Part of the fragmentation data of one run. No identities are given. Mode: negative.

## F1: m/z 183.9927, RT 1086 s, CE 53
57.9756 (17), 64.0867 (12)
68.9958 (100), 69.9992 (38)
78.8939 (12), 87.9724 (11)
91.9914 (26), 112.9869 (19)
113.9905 (30), 146.9055 (13)

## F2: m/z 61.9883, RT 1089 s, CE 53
61.9884 (100)

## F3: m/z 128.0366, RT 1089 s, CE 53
51.0741 (5), 89.9031 (6)
91.9911 (7), 128.0368 (100)

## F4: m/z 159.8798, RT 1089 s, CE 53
56.9538 (17), 56.9594 (17)
61.9884 (100), 98.9393 (27)
108.8828 (22), 141.8698 (70)
159.8800 (49)

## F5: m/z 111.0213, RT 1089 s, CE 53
57.6043 (51), 67.4882 (51)
69.1809 (58), 70.4515 (52)
77.8145 (58), 78.9595 (62)
111.0213 (100)

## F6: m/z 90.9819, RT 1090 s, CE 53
52.5409 (77), 54.6402 (80)
55.1110 (74), 67.5343 (94)
76.6434 (89), 86.4750 (100)

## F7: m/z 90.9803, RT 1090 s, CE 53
53.0116 (83), 54.4761 (90)
56.8702 (93), 60.7795 (92)
67.4426 (87), 83.0243 (100)

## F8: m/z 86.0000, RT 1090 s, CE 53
54.9821 (46), 56.2961 (45)
56.9301 (40), 61.2720 (48)
80.2436 (42), 86.0004 (100)

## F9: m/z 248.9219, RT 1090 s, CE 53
50.6317 (54), 62.3609 (59)
74.4866 (65), 75.5297 (53)
78.3699 (55), 91.9907 (100)
99.9264 (96), 102.9478 (57)
146.4016 (55), 188.5405 (59)

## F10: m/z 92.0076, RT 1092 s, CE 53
70.2621 (95), 75.0631 (90)
80.0205 (100)

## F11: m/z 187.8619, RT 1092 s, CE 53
61.9883 (100), 141.8694 (54)
159.8799 (38), 187.8624 (5)

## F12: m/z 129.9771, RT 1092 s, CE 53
61.9883 (100), 91.9904 (5)

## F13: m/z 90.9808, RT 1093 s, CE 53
51.3146 (71), 64.8165 (75)
66.3112 (100), 72.4018 (93)
75.0470 (78), 78.4159 (66)
87.2597 (76)

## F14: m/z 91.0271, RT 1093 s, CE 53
51.0733 (92), 54.8593 (91)
73.2281 (83), 75.4101 (100)
77.7307 (89)

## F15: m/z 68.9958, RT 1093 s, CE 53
69.0096 (100)

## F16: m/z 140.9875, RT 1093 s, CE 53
53.9973 (63), 54.9306 (64)
64.0332 (64), 91.9903 (100)

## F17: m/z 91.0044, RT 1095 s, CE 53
53.7997 (100)

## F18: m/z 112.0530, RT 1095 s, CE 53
53.7328 (6), 56.1394 (7)
61.9412 (6), 63.3618 (6)
87.1894 (6), 101.5415 (7)
107.0141 (7), 112.0531 (100)

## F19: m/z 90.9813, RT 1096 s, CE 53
50.0238 (100), 57.2789 (87)
65.9457 (88), 72.5808 (100)

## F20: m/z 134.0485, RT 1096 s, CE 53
91.9897 (30), 107.0376 (45)
113.9837 (22), 123.1506 (24)
124.8432 (20), 134.0487 (100)

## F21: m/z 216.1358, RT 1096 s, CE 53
61.9881 (77), 91.9929 (100)
116.9305 (67), 171.2038 (81)
207.7893 (75)

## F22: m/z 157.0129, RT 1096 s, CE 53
89.0251 (100), 94.8711 (30)
112.0973 (36), 121.0878 (37)

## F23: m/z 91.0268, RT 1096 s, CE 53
50.6748 (74), 50.6774 (85)
52.7474 (86), 56.0530 (100)
59.0934 (80), 64.3474 (100)
69.1173 (91), 70.0033 (94)
75.1960 (84), 76.3485 (90)

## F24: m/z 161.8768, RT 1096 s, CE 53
57.2271 (51), 72.6685 (51)
86.2106 (64), 143.8668 (100)
161.8773 (77)

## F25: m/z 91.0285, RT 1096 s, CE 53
61.1406 (100)

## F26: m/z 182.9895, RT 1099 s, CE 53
68.9958 (100), 112.9870 (24)

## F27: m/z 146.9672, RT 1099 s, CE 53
61.9884 (100)

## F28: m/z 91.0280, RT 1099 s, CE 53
50.7444 (74), 51.6667 (86)
52.5680 (72), 52.6654 (81)
58.1347 (80), 69.4140 (100)

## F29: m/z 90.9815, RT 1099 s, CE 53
50.3168 (84), 53.3328 (81)
53.7422 (70), 60.6376 (79)
62.0110 (76), 68.6862 (100)
72.9506 (86), 73.0039 (85)
84.7128 (81)

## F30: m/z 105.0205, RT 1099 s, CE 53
59.0139 (100), 61.6741 (10)
77.7073 (9), 85.4347 (8)

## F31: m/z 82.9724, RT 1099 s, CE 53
56.1753 (79), 58.4449 (77)
60.4633 (81), 68.8469 (98)
72.1437 (91), 79.1288 (88)
80.0936 (100)

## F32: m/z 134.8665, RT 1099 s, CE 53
65.0146 (35), 66.0097 (14)
89.0250 (22), 92.0262 (100)
98.8690 (11), 134.8667 (79)

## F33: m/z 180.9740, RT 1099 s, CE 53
90.9622 (87), 136.9124 (92)
144.0144 (97), 158.1571 (100)

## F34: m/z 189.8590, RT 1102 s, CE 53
61.9883 (100), 143.8664 (66)
161.8770 (40), 189.8592 (6)

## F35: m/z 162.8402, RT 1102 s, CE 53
61.9883 (16), 78.9929 (4)
87.1059 (6), 92.9804 (5)
112.9066 (5), 162.8406 (100)

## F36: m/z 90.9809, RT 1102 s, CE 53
51.4859 (73), 55.1358 (80)
77.0609 (92), 86.7154 (100)

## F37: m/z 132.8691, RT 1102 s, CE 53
68.9958 (56), 71.0140 (24)
107.0918 (18), 115.0051 (34)
132.8696 (100)

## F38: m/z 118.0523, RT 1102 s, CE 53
50.7508 (85), 53.2370 (77)
64.5240 (82), 65.6592 (69)
74.0249 (100)

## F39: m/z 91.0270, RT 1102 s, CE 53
56.4257 (86), 66.3496 (100)
66.9665 (91), 85.8959 (96)

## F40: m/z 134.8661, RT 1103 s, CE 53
53.9961 (9), 65.0144 (51)
65.0352 (10), 66.0098 (24)
89.0251 (41), 90.0420 (12)
91.9889 (14), 91.9936 (14)
92.0263 (100), 134.8668 (69)

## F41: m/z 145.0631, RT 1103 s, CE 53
105.0434 (93), 108.0026 (100)
139.5804 (89)

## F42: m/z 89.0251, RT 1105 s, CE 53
71.0139 (5), 89.0250 (100)

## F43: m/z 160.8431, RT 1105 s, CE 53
78.9714 (6), 91.9921 (6)
160.8434 (100)

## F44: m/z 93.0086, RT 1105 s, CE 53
60.4436 (100), 60.6915 (77)
77.2333 (94), 83.4035 (90)
84.9997 (83), 86.1621 (81)
89.9187 (89)

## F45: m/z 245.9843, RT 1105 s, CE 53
61.9883 (100)

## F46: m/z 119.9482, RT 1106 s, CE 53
52.3442 (5), 55.8706 (4)
61.9883 (100), 64.7238 (6)
65.6435 (5), 66.7364 (5)
71.9864 (5), 80.2765 (6)
90.2680 (6)

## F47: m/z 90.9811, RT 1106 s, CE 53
52.3964 (80), 54.5983 (75)
54.7269 (80), 55.9785 (69)
58.0354 (86), 62.2628 (100)
83.0847 (85)

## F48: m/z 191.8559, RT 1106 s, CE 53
61.9883 (100), 69.0503 (17)
91.9916 (25), 145.8642 (53)
163.8743 (42)

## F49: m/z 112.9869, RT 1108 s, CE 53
68.9958 (100)

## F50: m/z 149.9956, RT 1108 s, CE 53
63.0168 (63), 86.9212 (71)
91.9916 (100), 118.8446 (82)
130.1187 (73)

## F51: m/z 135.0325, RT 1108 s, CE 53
65.0146 (48), 65.9060 (9)
66.0100 (17), 74.0410 (8)
79.0540 (8), 89.0251 (25)
92.0262 (100), 96.8549 (9)
104.1120 (10), 135.0322 (65)

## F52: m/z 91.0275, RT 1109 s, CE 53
65.7181 (100), 71.9562 (98)

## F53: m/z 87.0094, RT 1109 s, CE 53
54.1941 (98), 54.9620 (100)
70.4263 (99)

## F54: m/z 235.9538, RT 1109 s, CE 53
53.9385 (6), 61.9884 (100)
64.8849 (6), 94.9680 (7)
148.1582 (7), 167.8394 (8)

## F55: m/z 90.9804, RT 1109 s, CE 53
73.9172 (94), 87.0269 (100)

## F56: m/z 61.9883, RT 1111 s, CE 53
61.9884 (100)

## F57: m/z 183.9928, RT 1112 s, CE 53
57.9756 (30), 63.9509 (11)
68.9959 (100), 69.9994 (64)
91.9888 (23), 91.9936 (16)
102.9755 (16), 112.9872 (15)
113.9903 (25), 148.1064 (13)

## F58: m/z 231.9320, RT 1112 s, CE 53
58.9652 (20), 60.9936 (20)
61.9883 (100), 91.9912 (45)
99.9267 (56), 141.8346 (23)

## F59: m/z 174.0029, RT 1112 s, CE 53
61.9884 (100), 69.1034 (9)
91.9929 (11), 151.9349 (9)

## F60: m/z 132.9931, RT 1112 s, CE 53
68.9958 (100), 71.0140 (89)
91.9895 (65), 115.0051 (50)
116.0725 (29)

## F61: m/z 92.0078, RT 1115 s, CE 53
65.4302 (91), 80.8830 (100)

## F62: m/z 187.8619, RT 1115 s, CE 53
61.9883 (100), 141.8695 (59)
159.8801 (42), 187.8621 (6)

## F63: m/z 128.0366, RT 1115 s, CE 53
88.6257 (7), 90.2924 (8)
128.0369 (100)

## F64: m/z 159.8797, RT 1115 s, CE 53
57.0526 (16), 61.9883 (100)
91.9900 (22), 104.0063 (18)
141.8697 (96), 159.8802 (30)

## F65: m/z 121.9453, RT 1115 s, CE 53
61.9884 (100), 86.7025 (18)
91.9910 (21), 99.1345 (15)
102.5389 (15)

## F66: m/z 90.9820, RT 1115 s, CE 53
53.1212 (82), 61.8440 (100)
78.5504 (100)

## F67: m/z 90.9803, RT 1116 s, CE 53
54.0830 (98), 58.9965 (98)
69.7919 (100)

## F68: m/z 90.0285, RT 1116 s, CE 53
52.8989 (60), 55.1612 (78)
69.2060 (76), 90.0287 (100)

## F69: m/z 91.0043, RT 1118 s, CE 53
58.7795 (79), 73.5359 (100)
75.8135 (93), 79.0196 (98)

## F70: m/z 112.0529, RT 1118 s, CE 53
90.9276 (8), 91.9880 (6)
108.1285 (8), 112.0532 (100)

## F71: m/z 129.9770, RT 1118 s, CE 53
61.9883 (100), 91.9904 (7)

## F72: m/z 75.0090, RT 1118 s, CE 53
50.5993 (11), 51.1678 (12)
58.2017 (13), 75.0090 (100)

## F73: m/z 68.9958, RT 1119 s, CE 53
50.6146 (74), 56.3678 (100)
57.9099 (79)

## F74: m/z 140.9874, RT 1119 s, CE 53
71.4910 (71), 91.9913 (100)
102.7450 (59), 116.4295 (59)
124.0017 (64)

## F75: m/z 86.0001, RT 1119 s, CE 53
56.8983 (43), 58.7859 (41)
70.2420 (50), 76.2445 (60)
80.8737 (59), 82.5733 (51)
86.0004 (100)

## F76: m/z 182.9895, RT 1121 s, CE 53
68.9958 (100), 112.9871 (24)

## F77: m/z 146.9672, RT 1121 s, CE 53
61.9883 (100)

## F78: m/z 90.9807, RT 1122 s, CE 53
50.2240 (72), 50.3418 (72)
64.7273 (100), 72.5991 (83)
82.4398 (79), 83.3347 (77)

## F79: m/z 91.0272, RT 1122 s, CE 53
56.7286 (84), 58.6872 (99)
60.0916 (88), 60.3400 (97)
73.5795 (100)

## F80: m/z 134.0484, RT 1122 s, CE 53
61.0196 (15), 91.9931 (22)
107.0376 (61), 130.0908 (19)
134.0487 (100)

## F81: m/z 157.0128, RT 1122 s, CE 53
55.5590 (27), 56.8733 (30)
67.3316 (35), 74.7529 (36)
89.0250 (100), 91.9913 (66)
127.9943 (34), 154.2821 (38)

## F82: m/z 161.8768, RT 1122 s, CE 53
71.0358 (37), 119.8705 (33)
143.8668 (100), 161.8766 (68)

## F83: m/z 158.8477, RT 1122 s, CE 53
51.5307 (63), 52.7846 (81)
53.8323 (72), 56.7590 (60)
66.4671 (73), 81.5811 (81)
91.1521 (78), 91.9928 (100)
143.7265 (82), 148.9759 (87)

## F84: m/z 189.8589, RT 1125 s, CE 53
61.9884 (100), 143.8665 (58)
161.8772 (42), 189.8594 (4)

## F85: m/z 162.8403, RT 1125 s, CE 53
52.4100 (3), 56.2511 (3)
61.9884 (12), 66.5709 (3)
85.9191 (4), 162.8405 (100)

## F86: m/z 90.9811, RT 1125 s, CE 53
50.7024 (100), 62.1145 (82)
85.7774 (92)

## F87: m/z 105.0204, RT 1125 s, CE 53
53.4759 (12), 59.0138 (100)
91.9895 (13), 96.7435 (14)

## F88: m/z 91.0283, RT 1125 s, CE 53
61.7460 (88), 63.2766 (83)
87.3251 (100)

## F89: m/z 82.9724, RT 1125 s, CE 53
50.5821 (89), 52.2885 (90)
52.6982 (100), 73.8281 (98)

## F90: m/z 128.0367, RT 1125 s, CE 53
73.0716 (34), 75.0982 (28)
84.9436 (100), 89.0517 (31)

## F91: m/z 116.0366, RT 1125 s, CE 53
58.8944 (48), 85.0702 (43)
91.9914 (100), 110.9588 (49)

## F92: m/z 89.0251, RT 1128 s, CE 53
71.0141 (2), 82.1186 (2)
87.0096 (3), 89.0252 (100)

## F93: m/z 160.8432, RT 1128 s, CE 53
55.5400 (4), 57.8706 (4)
59.1239 (4), 96.6893 (5)
119.2060 (4), 160.8435 (100)

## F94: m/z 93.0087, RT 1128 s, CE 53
68.6530 (91), 72.5207 (91)
85.6251 (100)

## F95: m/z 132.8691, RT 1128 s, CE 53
68.9959 (44), 71.0140 (19)
80.0691 (20), 86.9556 (17)
91.9911 (39), 112.9870 (19)
115.0055 (32), 132.8692 (100)

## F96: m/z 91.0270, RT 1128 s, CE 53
76.7736 (90), 79.9437 (91)
83.7366 (100)

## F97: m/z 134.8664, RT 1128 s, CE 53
52.0694 (14), 65.0147 (34)
66.0100 (20), 89.0252 (35)
92.0263 (95), 134.8672 (100)

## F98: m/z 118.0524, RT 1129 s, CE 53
50.9698 (47), 74.0254 (100)
77.0667 (52), 107.9189 (60)

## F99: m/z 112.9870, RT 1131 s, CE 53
68.9959 (100), 112.9873 (4)

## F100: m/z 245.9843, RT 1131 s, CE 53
61.9883 (100)

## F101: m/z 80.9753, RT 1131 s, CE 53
53.9404 (100), 58.1934 (90)
60.5996 (97), 74.6398 (86)

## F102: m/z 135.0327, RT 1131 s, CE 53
64.0893 (10), 65.0148 (35)
66.0098 (13), 89.0254 (45)
91.9911 (12), 92.0262 (100)
135.0333 (46)

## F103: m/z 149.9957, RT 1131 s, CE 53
69.1165 (91), 84.2964 (99)
117.1443 (100), 137.4768 (99)
138.1167 (98), 138.2228 (94)

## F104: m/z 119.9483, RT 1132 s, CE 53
53.6869 (5), 61.9883 (100)
75.7964 (5), 91.9513 (6)
101.4791 (7), 112.2552 (5)

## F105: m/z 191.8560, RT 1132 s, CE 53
56.9838 (8), 61.9884 (100)
62.9455 (10), 64.8999 (10)
64.9517 (11), 105.9501 (9)
145.8640 (37), 163.8748 (42)

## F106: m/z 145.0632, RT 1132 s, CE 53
50.5888 (69), 54.3597 (84)
83.5249 (96), 100.4832 (98)
111.9634 (90), 117.6859 (100)
120.5193 (87), 130.9554 (99)
139.0808 (82), 141.7704 (85)

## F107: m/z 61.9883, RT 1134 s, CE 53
61.9883 (100)

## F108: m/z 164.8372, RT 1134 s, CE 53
78.9595 (39), 91.9919 (30)
96.9611 (34), 164.8372 (100)

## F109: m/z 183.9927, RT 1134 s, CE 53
54.0173 (9), 57.9757 (11)
68.9960 (100), 69.9993 (47)
113.9906 (20)

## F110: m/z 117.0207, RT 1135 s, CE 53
73.0298 (100), 91.8709 (17)
91.9896 (17), 117.0204 (20)

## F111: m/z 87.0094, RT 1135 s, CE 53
50.1397 (100), 52.7529 (89)
61.4645 (98)

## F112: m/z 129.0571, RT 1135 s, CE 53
59.4444 (25), 62.3842 (23)
63.0397 (25), 84.9438 (100)
97.4466 (25), 98.3784 (24)
104.6847 (33), 110.0738 (28)
110.5241 (32), 116.6486 (30)

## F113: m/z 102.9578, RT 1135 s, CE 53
54.0767 (63), 55.4843 (62)
62.5110 (89), 88.0728 (83)
91.9921 (100)

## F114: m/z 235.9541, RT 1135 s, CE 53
61.9883 (100), 68.0338 (8)
91.9929 (16), 198.1737 (11)
231.8941 (11)

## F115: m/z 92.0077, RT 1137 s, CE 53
51.9025 (100), 62.4555 (100)
65.3569 (90), 78.0112 (96)

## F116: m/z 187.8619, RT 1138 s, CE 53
61.9883 (100), 141.8695 (60)
159.8801 (40), 187.8626 (6)

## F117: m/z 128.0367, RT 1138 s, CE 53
52.0160 (6), 92.3869 (6)
128.0368 (100)

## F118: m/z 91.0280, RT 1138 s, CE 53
56.3024 (76), 67.2201 (89)
69.1207 (100)

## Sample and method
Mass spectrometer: Thermo Q Exactive Orbitrap
Run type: pooled QC
Sample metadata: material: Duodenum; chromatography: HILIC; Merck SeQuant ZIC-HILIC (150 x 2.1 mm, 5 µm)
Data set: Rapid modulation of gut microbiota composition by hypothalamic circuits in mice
